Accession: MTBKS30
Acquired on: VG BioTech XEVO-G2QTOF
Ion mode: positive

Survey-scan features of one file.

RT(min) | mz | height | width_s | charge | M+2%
9.55 | 182.959 | 1.6e2 | 5 | - | -
9.55 | 521.220 | 1.4e2 | 5 | - | -
9.55 | 101.070 | 1.9e2 | 8 | - | -
9.56 | 281.250 | 2.2e2 | 4 | - | -
9.56 | 279.235 | 4.4e2 | 5 | - | -
9.56 | 158.959 | 2.9e2 | 4 | - | -
9.59 | 163.040 | 3.6e2 | 4 | - | -
9.59 | 223.985 | 2.7e2 | 7 | - | -
9.59 | 121.062 | 2.1e2 | 5 | - | -
9.60 | 130.049 | 2.5e2 | 4 | - | -
9.60 | 188.962 | 1.5e2 | 2 | - | -
9.61 | 148.061 | 2.3e2 | 2 | - | -
9.61 | 140.997 | 2.1e2 | 3 | - | -
9.61 | 143.959 | 1.4e2 | 8 | - | -
9.61 | 223.991 | 1.9e2 | 4 | - | -
9.61 | 153.126 | 1.6e2 | 4 | - | -
9.62 | 190.956 | 2.2e2 | 4 | - | -
9.62 | 496.337 | 3.0e2 | 3 | 1 | -
9.62 | 156.990 | 2.9e2 | 5 | - | -
9.62 | 176.092 | 1.7e2 | 8 | - | -
9.62 | 158.964 | 1.6e2 | 2 | - | -
9.62 | 132.531 | 1.5e2 | 2 | - | -
9.63 | 355.409 | 2.9e2 | 2 | - | -
9.63 | 186.977 | 2.5e2 | 3 | - | -
9.63 | 251.139 | 2.0e2 | 7 | - | -
9.63 | 465.265 | 1.8e2 | 2 | - | -
9.63 | 169.088 | 1.3e2 | 2 | - | -
9.64 | 255.231 | 3.3e2 | 4 | - | -
9.64 | 112.522 | 1.7e2 | 1 | - | -
9.64 | 106.085 | 1.4e2 | 3 | - | -
9.65 | 110.021 | 2.2e2 | 3 | - | -
9.65 | 169.086 | 3.4e2 | 3 | - | -
9.65 | 281.248 | 1.6e2 | 4 | - | -
9.66 | 365.269 | 1.9e2 | 3 | - | -
9.66 | 176.088 | 1.7e2 | 3 | - | -
9.66 | 160.982 | 1.5e2 | 1 | - | -
9.66 | 256.916 | 1.5e2 | 2 | - | -
9.66 | 110.019 | 1.3e2 | 5 | - | -
9.66 | 91.504 | 2.7e2 | 1 | - | -
9.66 | 149.929 | 1.7e2 | 2 | - | -
9.66 | 160.098 | 1.7e2 | 2 | - | -
9.67 | 186.978 | 2.9e2 | 2 | - | -
9.67 | 131.534 | 2.4e2 | 2 | - | -
9.67 | 311.257 | 8.9e2 | 5 | - | -
9.67 | 269.188 | 1.5e2 | 4 | - | -
9.68 | 419.271 | 1.4e2 | 3 | 1 | -
9.68 | 143.956 | 1.6e2 | 4 | - | -
9.68 | 99.512 | 1.4e2 | 8 | - | -
9.69 | 267.172 | 1.3e2 | 5 | - | -
9.69 | 163.034 | 2.7e2 | 2 | - | -
9.69 | 279.229 | 2.6e2 | 2 | - | -
9.69 | 135.080 | 2.2e2 | 1 | - | -
9.69 | 482.316 | 2.1e2 | 2 | - | -
9.69 | 203.178 | 1.8e2 | 2 | - | -
9.69 | 156.989 | 2.9e2 | 3 | - | -
9.70 | 354.414 | 2.9e2 | 2 | - | -
9.70 | 419.250 | 1.7e2 | 2 | - | -
9.70 | 482.333 | 3.8e2 | 2 | - | -
9.70 | 449.107 | 1.8e2 | 2 | - | -
9.70 | 138.055 | 1.7e2 | 6 | - | -
9.70 | 284.917 | 1.7e2 | 3 | - | -
9.71 | 465.258 | 1.5e2 | 3 | - | -
9.71 | 281.243 | 1.5e2 | 1 | - | -
9.72 | 169.085 | 2.3e2 | 1 | - | -
9.72 | 140.993 | 2.2e2 | 8 | - | -
9.72 | 354.411 | 3.5e2 | 1 | - | -
9.73 | 311.261 | 5.2e2 | 1 | 1 | -
9.73 | 112.517 | 3.5e2 | 5 | - | -
9.73 | 101.071 | 1.6e2 | 5 | - | -
9.73 | 284.908 | 1.5e2 | 5 | - | -
9.73 | 153.124 | 1.3e2 | 3 | - | -
9.73 | 158.962 | 2.4e2 | 3 | - | -
9.73 | 149.927 | 1.4e2 | 4 | - | -
9.73 | 465.266 | 1.4e2 | 3 | - | -
9.73 | 203.180 | 2.2e2 | 3 | - | -
9.73 | 313.274 | 1.8e2 | 2 | - | -
9.73 | 110.021 | 1.3e2 | 3 | - | -
9.76 | 186.980 | 3.8e2 | 5 | - | -
9.76 | 91.503 | 3.0e2 | 5 | - | -
9.76 | 169.089 | 2.7e2 | 4 | - | -
9.76 | 148.062 | 2.2e2 | 2 | - | -
9.77 | 163.036 | 2.5e2 | 4 | - | -
9.77 | 147.933 | 2.0e2 | 3 | - | -
9.77 | 182.966 | 1.4e2 | 1 | - | -
9.77 | 141.983 | 3.1e2 | 5 | - | -
9.78 | 255.230 | 3.3e2 | 3 | - | -
9.78 | 335.258 | 1.8e2 | 1 | - | -
9.78 | 135.079 | 2.5e2 | 6 | - | -
9.78 | 223.981 | 1.8e2 | 2 | - | -
9.78 | 180.002 | 1.7e2 | 1 | - | -
9.79 | 188.956 | 2.1e2 | 6 | - | -
9.79 | 281.247 | 2.4e2 | 1 | - | -
9.79 | 163.041 | 2.2e2 | 2 | - | -
9.79 | 156.993 | 1.6e2 | 3 | - | -
9.79 | 142.990 | 1.6e2 | 2 | - | -
9.80 | 203.180 | 4.0e2 | 1 | 1 | -
9.80 | 169.084 | 2.4e2 | 3 | - | -
9.80 | 138.056 | 1.4e2 | 1 | - | -
9.80 | 90.508 | 4.6e2 | 2 | - | -
9.80 | 132.533 | 1.7e2 | 1 | - | -
9.81 | 121.064 | 2.8e2 | 2 | - | -
9.81 | 149.931 | 2.0e2 | 4 | - | -
9.81 | 147.930 | 2.8e2 | 2 | - | -
9.81 | 203.179 | 2.6e2 | 4 | - | -
9.81 | 153.128 | 1.6e2 | 1 | - | -
9.81 | 158.963 | 1.5e2 | 2 | - | -
9.82 | 251.135 | 2.1e2 | 2 | - | -
9.82 | 256.234 | 1.3e2 | 1 | - | -
9.83 | 311.261 | 4.5e2 | 3 | - | -
9.83 | 186.982 | 4.0e2 | 4 | - | -
9.83 | 223.988 | 3.1e2 | 1 | - | -
9.83 | 138.052 | 1.6e2 | 3 | - | -
9.83 | 355.100 | 1.5e2 | 3 | - | -
9.83 | 256.914 | 1.4e2 | 2 | - | -
9.84 | 454.288 | 2.7e2 | 4 | - | -
9.84 | 121.061 | 1.8e2 | 2 | - | -
9.84 | 106.087 | 1.6e2 | 4 | - | -
9.84 | 160.093 | 1.3e2 | 2 | - | -
9.84 | 160.984 | 1.5e2 | 2 | - | -
9.84 | 283.257 | 1.6e2 | 2 | - | -
9.85 | 279.230 | 2.3e2 | 2 | - | -
9.85 | 130.049 | 2.2e2 | 4 | - | -
9.86 | 148.059 | 2.2e2 | 20 | - | -
9.86 | 176.094 | 1.5e2 | 2 | - | -
9.86 | 255.233 | 4.3e2 | 10 | - | -
9.86 | 281.244 | 1.9e2 | 4 | - | -
9.86 | 154.967 | 1.6e2 | 2 | - | -
9.86 | 142.985 | 1.4e2 | 2 | - | -
9.86 | 140.995 | 3.6e2 | 5 | - | -
9.86 | 101.070 | 2.0e2 | 3 | - | -
9.86 | 263.236 | 2.0e2 | 2 | - | -
9.87 | 163.036 | 2.6e2 | 3 | - | -
9.87 | 110.020 | 1.6e2 | 3 | - | -
9.87 | 143.956 | 1.6e2 | 3 | - | -
9.87 | 497.350 | 2.9e2 | 4 | - | -
9.87 | 163.040 | 2.9e2 | 6 | - | -
9.87 | 251.137 | 1.7e2 | 2 | - | -
9.88 | 522.348 | 4.6e2 | 2 | - | -
9.88 | 497.339 | 2.9e2 | 2 | - | -
9.88 | 112.520 | 3.2e2 | 5 | - | -
9.88 | 186.988 | 2.1e2 | 1 | - | -
9.88 | 190.955 | 2.1e2 | 4 | - | -
9.88 | 284.910 | 1.9e2 | 5 | - | -
9.88 | 297.241 | 1.8e2 | 6 | - | -
9.89 | 475.379 | 1.9e2 | 3 | - | -
9.89 | 493.385 | 1.9e2 | 4 | - | -
9.89 | 295.225 | 2.3e2 | 5 | - | -
9.89 | 85.077 | 2.1e2 | 1 | - | -
9.90 | 522.355 | 8.5e2 | 4 | 1 | 8
9.90 | 188.958 | 2.8e2 | 3 | - | -
9.90 | 135.078 | 2.4e2 | 7 | - | -
9.90 | 277.215 | 2.1e2 | 3 | - | -
9.90 | 494.393 | 1.5e2 | 1 | - | -
9.90 | 355.288 | 1.4e2 | 3 | - | -
9.90 | 135.082 | 2.4e2 | 5 | - | -
9.90 | 156.990 | 2.2e2 | 8 | - | -
9.90 | 295.231 | 1.9e2 | 3 | - | -
9.90 | 106.085 | 1.4e2 | 5 | - | -
9.91 | 113.014 | 2.5e2 | 3 | - | -
9.91 | 91.501 | 2.0e2 | 7 | - | -
9.91 | 176.095 | 1.8e2 | 2 | - | -
9.91 | 116.070 | 1.6e2 | 3 | - | -
9.93 | 114.017 | 2.0e2 | 2 | - | -
9.94 | 532.321 | 2.4e2 | 3 | - | -
9.94 | 149.928 | 1.9e2 | 4 | - | -
9.95 | 195.995 | 2.1e2 | 3 | - | -
9.95 | 311.257 | 1.9e2 | 1 | - | -
9.96 | 121.065 | 3.3e2 | 2 | - | -
9.96 | 153.134 | 1.7e2 | 4 | - | -
9.96 | 169.089 | 2.1e2 | 1 | - | -
9.96 | 190.959 | 2.2e2 | 5 | - | -
9.96 | 147.928 | 1.9e2 | 6 | - | -
9.97 | 279.234 | 2.5e2 | 3 | - | -
9.97 | 284.909 | 2.6e2 | 1 | - | -
9.97 | 132.534 | 1.6e2 | 2 | - | -
9.97 | 286.910 | 1.4e2 | 2 | - | -
9.98 | 484.341 | 2.8e2 | 2 | - | -
9.98 | 116.069 | 2.2e2 | 1 | - | -
9.98 | 188.957 | 1.7e2 | 3 | - | -
9.98 | 91.504 | 2.8e2 | 3 | - | -
9.98 | 158.964 | 1.5e2 | 2 | - | -
9.98 | 311.263 | 1.5e2 | 2 | - | -
9.98 | 174.957 | 1.4e2 | 3 | - | -
9.99 | 131.533 | 2.8e2 | 7 | - | -
9.99 | 153.127 | 1.7e2 | 4 | - | -
9.99 | 186.984 | 4.9e2 | 3 | - | -
9.99 | 539.335 | 1.6e2 | 2 | - | -
9.99 | 283.262 | 1.6e2 | 4 | - | -
10.00 | 421.273 | 5.2e2 | 2 | - | -
10.00 | 449.101 | 1.6e2 | 2 | - | -
10.00 | 297.245 | 1.4e2 | 2 | - | -
10.01 | 195.992 | 1.7e2 | 6 | - | -
10.01 | 456.307 | 1.4e2 | 3 | - | -
10.01 | 90.505 | 6.7e2 | 8 | - | -
10.01 | 484.349 | 2.3e2 | 2 | - | -
10.01 | 284.912 | 2.0e2 | 2 | - | -
10.02 | 281.242 | 2.0e2 | 1 | - | -
10.02 | 439.282 | 1.8e2 | 3 | - | -
10.02 | 255.237 | 1.8e2 | 3 | - | -
10.02 | 657.259 | 1.3e2 | 3 | - | -
10.02 | 658.223 | 3.1e2 | 2 | - | -
10.02 | 205.190 | 2.0e2 | 2 | - | -
10.02 | 138.051 | 1.7e2 | 4 | - | -
10.03 | 251.138 | 2.4e2 | 2 | - | -
10.03 | 190.954 | 2.2e2 | 7 | - | -
10.03 | 151.034 | 1.3e2 | 5 | - | -
10.03 | 158.960 | 1.7e2 | 2 | - | -
10.03 | 657.213 | 3.5e2 | 3 | - | -
10.03 | 135.081 | 2.5e2 | 2 | - | -
10.03 | 142.987 | 1.8e2 | 2 | - | -
10.03 | 138.056 | 1.4e2 | 3 | - | -
10.04 | 284.908 | 2.1e2 | 2 | - | -
10.04 | 673.215 | 3.5e2 | 3 | - | -
10.04 | 156.989 | 3.5e2 | 3 | - | -
10.04 | 657.223 | 3.4e2 | 4 | - | -
10.04 | 674.228 | 2.4e2 | 3 | - | -
10.05 | 148.061 | 2.2e2 | 5 | - | -
10.05 | 110.019 | 2.1e2 | 6 | - | -
10.05 | 637.261 | 1.9e2 | 2 | 1 | -
10.05 | 311.262 | 1.5e2 | 2 | - | -
10.05 | 143.960 | 1.5e2 | 3 | - | -
10.05 | 141.984 | 3.8e2 | 4 | - | -
10.05 | 675.221 | 2.0e2 | 3 | - | -
10.05 | 85.077 | 1.9e2 | 11 | - | -
10.05 | 115.964 | 1.4e2 | 3 | - | -
10.05 | 186.980 | 4.5e2 | 14 | - | -
10.05 | 99.511 | 2.1e2 | 3 | - | -
10.06 | 135.080 | 3.0e2 | 2 | - | -
10.06 | 283.259 | 2.6e2 | 5 | - | -
10.06 | 176.094 | 2.1e2 | 1 | - | -
10.06 | 381.078 | 1.3e2 | 4 | - | -
10.06 | 223.987 | 3.7e2 | 5 | - | -
10.06 | 109.520 | 1.4e2 | 3 | - | -
10.07 | 131.533 | 3.8e2 | 5 | - | -
10.07 | 121.062 | 3.0e2 | 2 | - | -
10.07 | 251.141 | 2.2e2 | 5 | - | -
10.07 | 112.521 | 2.1e2 | 2 | - | -
10.07 | 190.960 | 2.0e2 | 5 | - | -
10.07 | 158.986 | 1.7e2 | 4 | - | -
10.08 | 91.503 | 3.0e2 | 4 | - | -
10.08 | 283.270 | 2.3e2 | 2 | - | -
10.08 | 116.068 | 2.2e2 | 2 | - | -
10.08 | 354.932 | 1.7e2 | 1 | - | -
10.08 | 91.507 | 2.3e2 | 5 | - | -
10.11 | 140.993 | 2.5e2 | 4 | - | -
10.11 | 149.932 | 2.4e2 | 5 | - | -
10.11 | 182.960 | 1.9e2 | 2 | - | -
10.11 | 281.250 | 1.8e2 | 5 | - | -
10.11 | 109.521 | 1.7e2 | 7 | - | -
10.12 | 148.058 | 2.6e2 | 6 | - | -
10.12 | 205.091 | 1.5e2 | 2 | - | -
10.12 | 279.160 | 3.0e2 | 5 | - | -
10.12 | 223.993 | 1.9e2 | 3 | - | -
10.12 | 114.017 | 1.4e2 | 2 | - | -
10.12 | 279.153 | 1.4e2 | 5 | - | -
10.12 | 143.959 | 1.3e2 | 2 | - | -
10.13 | 102.129 | 1.4e2 | 3 | - | -
10.13 | 186.983 | 4.0e2 | 2 | 1 | -
10.13 | 94.045 | 1.8e2 | 1 | - | -
10.14 | 112.518 | 4.2e2 | 5 | - | -
10.14 | 284.912 | 2.1e2 | 11 | - | -
10.14 | 160.096 | 1.7e2 | 2 | - | -
10.14 | 116.071 | 1.5e2 | 7 | - | -
10.14 | 156.990 | 3.8e2 | 3 | - | -
10.14 | 140.996 | 3.4e2 | 7 | - | -
10.14 | 138.056 | 2.4e2 | 3 | - | -
10.14 | 110.021 | 1.4e2 | 2 | - | -
10.14 | 121.066 | 2.9e2 | 2 | - | -
10.14 | 101.071 | 1.8e2 | 2 | - | -
10.14 | 104.109 | 1.4e2 | 1 | - | -
10.15 | 223.988 | 3.5e2 | 2 | - | -
10.15 | 149.929 | 2.4e2 | 2 | - | -
10.15 | 182.962 | 3.2e2 | 3 | - | -
10.15 | 153.136 | 1.4e2 | 2 | - | -
10.16 | 90.507 | 6.3e2 | 3 | - | -
10.16 | 171.148 | 1.9e2 | 2 | - | -
10.16 | 99.512 | 1.7e2 | 2 | - | -
10.16 | 163.039 | 4.7e2 | 3 | - | -
10.16 | 141.985 | 3.0e2 | 2 | - | -
10.16 | 255.231 | 2.3e2 | 3 | - | -
10.16 | 449.106 | 1.8e2 | 3 | - | -
10.16 | 142.990 | 1.7e2 | 1 | - | -
10.16 | 297.237 | 1.4e2 | 1 | - | -
10.17 | 130.050 | 2.8e2 | 5 | - | -
10.17 | 85.075 | 2.2e2 | 3 | - | -
10.17 | 165.985 | 1.4e2 | 2 | - | -
10.17 | 685.283 | 1.3e2 | 2 | - | -
10.17 | 106.087 | 2.2e2 | 2 | - | -
10.17 | 90.502 | 2.2e2 | 2 | - | -
10.17 | 279.228 | 1.6e2 | 2 | - | -
10.18 | 295.226 | 1.6e2 | 2 | - | -
10.18 | 186.983 | 3.4e2 | 3 | - | -
10.18 | 286.911 | 1.6e2 | 2 | - | -
10.18 | 284.922 | 1.6e2 | 2 | - | -
10.19 | 190.956 | 2.9e2 | 5 | - | -
10.19 | 255.234 | 2.3e2 | 2 | - | -
10.19 | 110.020 | 1.7e2 | 3 | - | -
10.20 | 148.061 | 2.3e2 | 3 | - | -
10.20 | 113.016 | 4.0e2 | 2 | - | -
10.20 | 131.538 | 2.2e2 | 2 | - | -
10.20 | 703.235 | 2.1e2 | 2 | - | -
10.20 | 121.065 | 4.4e2 | 2 | - | -
10.20 | 147.931 | 2.5e2 | 1 | - | -
10.20 | 279.231 | 1.7e2 | 1 | - | -
10.21 | 283.266 | 4.9e2 | 6 | - | -
10.21 | 112.523 | 1.7e2 | 2 | - | -
10.22 | 255.229 | 2.6e2 | 2 | - | -
10.22 | 281.248 | 2.2e2 | 3 | - | -
10.22 | 143.961 | 1.4e2 | 3 | - | -
10.22 | 186.979 | 4.6e2 | 3 | - | -
10.22 | 116.071 | 1.7e2 | 2 | - | -
10.22 | 267.273 | 1.5e2 | 1 | - | -
10.22 | 138.053 | 2.0e2 | 3 | - | -
10.23 | 141.982 | 3.4e2 | 11 | - | -
10.23 | 279.233 | 2.0e2 | 4 | - | -
10.24 | 90.509 | 2.5e2 | 2 | - | -
10.24 | 195.996 | 2.5e2 | 1 | - | -
10.24 | 176.092 | 2.2e2 | 2 | - | -
10.24 | 131.534 | 3.3e2 | 4 | - | -
10.24 | 160.095 | 2.2e2 | 3 | - | -
10.24 | 171.148 | 1.4e2 | 5 | - | -
10.25 | 223.988 | 3.5e2 | 3 | - | -
10.25 | 169.086 | 3.0e2 | 3 | - | -
10.25 | 163.044 | 2.4e2 | 1 | - | -
10.25 | 178.989 | 1.7e2 | 4 | - | -
10.28 | 284.908 | 2.4e2 | 8 | - | -
10.28 | 279.229 | 2.0e2 | 3 | - | -
10.28 | 94.043 | 1.5e2 | 4 | - | -
10.28 | 700.272 | 1.5e2 | 2 | - | -
10.29 | 102.126 | 1.4e2 | 3 | - | -
10.29 | 141.983 | 3.2e2 | 2 | - | -
10.29 | 104.106 | 1.4e2 | 5 | - | -
10.30 | 85.074 | 1.6e2 | 3 | - | -
10.30 | 509.389 | 1.4e2 | 6 | - | -
10.30 | 182.963 | 2.8e2 | 1 | - | -
10.30 | 701.290 | 1.9e2 | 3 | 1 | -
10.30 | 151.033 | 1.4e2 | 3 | - | -
10.30 | 241.217 | 2.0e2 | 4 | - | -
10.30 | 532.325 | 1.6e2 | 2 | - | -
10.31 | 195.991 | 2.4e2 | 1 | - | -
10.31 | 101.071 | 2.0e2 | 1 | - | -
10.32 | 160.982 | 1.6e2 | 2 | - | -
10.32 | 465.263 | 1.7e2 | 2 | - | -
10.32 | 297.241 | 1.5e2 | 2 | - | -
10.32 | 321.219 | 1.4e2 | 1 | - | -
10.32 | 138.055 | 2.5e2 | 2 | - | -
10.32 | 195.996 | 1.5e2 | 1 | - | -
10.33 | 130.050 | 2.6e2 | 5 | - | -
10.33 | 131.532 | 2.5e2 | 12 | - | -
10.33 | 156.992 | 2.2e2 | 5 | - | -
10.33 | 110.020 | 1.8e2 | 1 | - | -
10.34 | 106.086 | 1.5e2 | 2 | - | -
10.34 | 176.095 | 1.4e2 | 1 | - | -
10.34 | 268.085 | 2.2e2 | 4 | - | -
10.34 | 148.056 | 1.6e2 | 2 | - | -
10.34 | 111.524 | 3.8e2 | 2 | - | -
10.34 | 91.504 | 3.5e2 | 2 | - | -
10.34 | 163.044 | 1.8e2 | 1 | - | -
10.34 | 143.959 | 1.4e2 | 3 | - | -
10.35 | 186.981 | 5.1e2 | 3 | - | -
10.35 | 284.266 | 2.9e2 | 2 | - | -
10.35 | 102.127 | 1.3e2 | 2 | - | -
10.36 | 283.264 | 7.4e2 | 9 | - | -
10.36 | 188.958 | 3.2e2 | 1 | - | -
10.36 | 153.135 | 2.3e2 | 1 | - | -
10.36 | 449.111 | 1.5e2 | 3 | - | -
10.36 | 114.017 | 1.4e2 | 5 | - | -
10.36 | 281.245 | 1.5e2 | 3 | - | -
10.37 | 284.914 | 2.3e2 | 3 | - | -
10.37 | 149.025 | 1.4e2 | 2 | - | -
10.37 | 135.079 | 2.3e2 | 2 | - | -
10.38 | 623.255 | 4.4e2 | 2 | - | -
10.38 | 251.142 | 2.1e2 | 3 | - | -
10.38 | 171.149 | 1.4e2 | 2 | - | -
10.38 | 176.094 | 1.8e2 | 2 | - | -
10.39 | 223.981 | 2.7e2 | 2 | - | -
10.39 | 182.963 | 2.7e2 | 8 | - | -
10.39 | 639.280 | 1.6e2 | 1 | - | -
10.39 | 622.244 | 2.2e2 | 2 | - | -
10.39 | 142.992 | 1.4e2 | 3 | - | -
10.40 | 284.911 | 2.4e2 | 7 | - | -
10.40 | 195.992 | 1.4e2 | 4 | - | -
10.40 | 113.013 | 2.1e2 | 2 | - | -
10.40 | 255.231 | 2.0e2 | 1 | - | -
10.40 | 130.054 | 1.6e2 | 2 | - | -
10.41 | 223.991 | 4.3e2 | 2 | - | -
10.41 | 639.270 | 2.1e2 | 1 | - | -
10.41 | 101.070 | 1.9e2 | 3 | - | -
10.41 | 132.532 | 1.9e2 | 4 | - | -
10.41 | 188.952 | 1.6e2 | 2 | - | -
10.41 | 156.989 | 2.5e2 | 1 | - | -
10.41 | 112.513 | 1.9e2 | 1 | - | -
10.42 | 623.260 | 2.8e2 | 3 | - | -
10.42 | 190.955 | 2.1e2 | 9 | - | -
10.42 | 148.060 | 1.9e2 | 9 | - | -
10.42 | 313.262 | 1.8e2 | 1 | - | -
10.42 | 163.038 | 3.7e2 | 4 | - | -
10.42 | 267.266 | 1.6e2 | 4 | - | -
10.42 | 188.956 | 2.6e2 | 3 | - | -
10.42 | 149.020 | 1.6e2 | 6 | - | -
